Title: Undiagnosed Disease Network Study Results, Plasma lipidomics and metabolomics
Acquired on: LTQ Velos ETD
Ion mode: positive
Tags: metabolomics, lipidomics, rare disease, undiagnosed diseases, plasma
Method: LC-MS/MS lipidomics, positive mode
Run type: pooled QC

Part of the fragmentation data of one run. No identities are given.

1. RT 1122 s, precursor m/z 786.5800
peak(184.0565, 100);
peak(185.0474, 42);
peak(186.0467, 31);
peak(743.5184, 23);
peak(645.5376, 20);
peak(187.0817, 4)

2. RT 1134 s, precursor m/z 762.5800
peak(184.0733, 100);
peak(186.0776, 45);
peak(185.0769, 43);
peak(187.0811, 11)

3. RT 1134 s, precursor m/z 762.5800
peak(184.0949, 100);
peak(185.0885, 54);
peak(186.0668, 49);
peak(187.1297, 8)

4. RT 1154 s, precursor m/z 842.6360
peak(659.5007, 100);
peak(184.0733, 48);
peak(146.9817, 41);
peak(637.5195, 22);
peak(783.4905, 13);
peak(587.0502, 6);
peak(454.3039, 5);
peak(158.2044, 5);
peak(383.7404, 5);
peak(720.6082, 4)

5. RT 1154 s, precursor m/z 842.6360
peak(783.6165, 100);
peak(784.6961, 60);
peak(659.6430, 14)

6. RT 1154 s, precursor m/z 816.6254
peak(184.0374, 100);
peak(675.3488, 32);
peak(631.5776, 20);
peak(758.5839, 19);
peak(757.5715, 17);
peak(550.3215, 14);
peak(506.3762, 5);
peak(773.6042, 4)

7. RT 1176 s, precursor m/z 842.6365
peak(784.6277, 100);
peak(783.5856, 93);
peak(184.0774, 15);
peak(782.6176, 13);
peak(657.7230, 5)

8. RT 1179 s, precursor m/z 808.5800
peak(748.5880, 100);
peak(184.0562, 68);
peak(749.5656, 28);
peak(624.5762, 16);
peak(747.6978, 12);
peak(628.6419, 6);
peak(625.5724, 5)

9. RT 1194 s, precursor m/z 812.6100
peak(184.0455, 100);
peak(185.0372, 17);
peak(752.5633, 16);
peak(753.5408, 6)

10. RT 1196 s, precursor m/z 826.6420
peak(767.6800, 100);
peak(768.7434, 93);
peak(796.9710, 22);
peak(766.6588, 20);
peak(641.7998, 16);
peak(184.1198, 16);
peak(791.6140, 14);
peak(808.8630, 13);
peak(463.4799, 12);
peak(462.3585, 12)

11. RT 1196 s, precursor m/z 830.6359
peak(647.5605, 100);
peak(184.0735, 48);
peak(771.5555, 26);
peak(146.9820, 17);
peak(647.4340, 16);
peak(646.5533, 11)

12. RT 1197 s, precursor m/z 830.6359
peak(771.5573, 100);
peak(772.6422, 19);
peak(647.5407, 14);
peak(770.7538, 9)
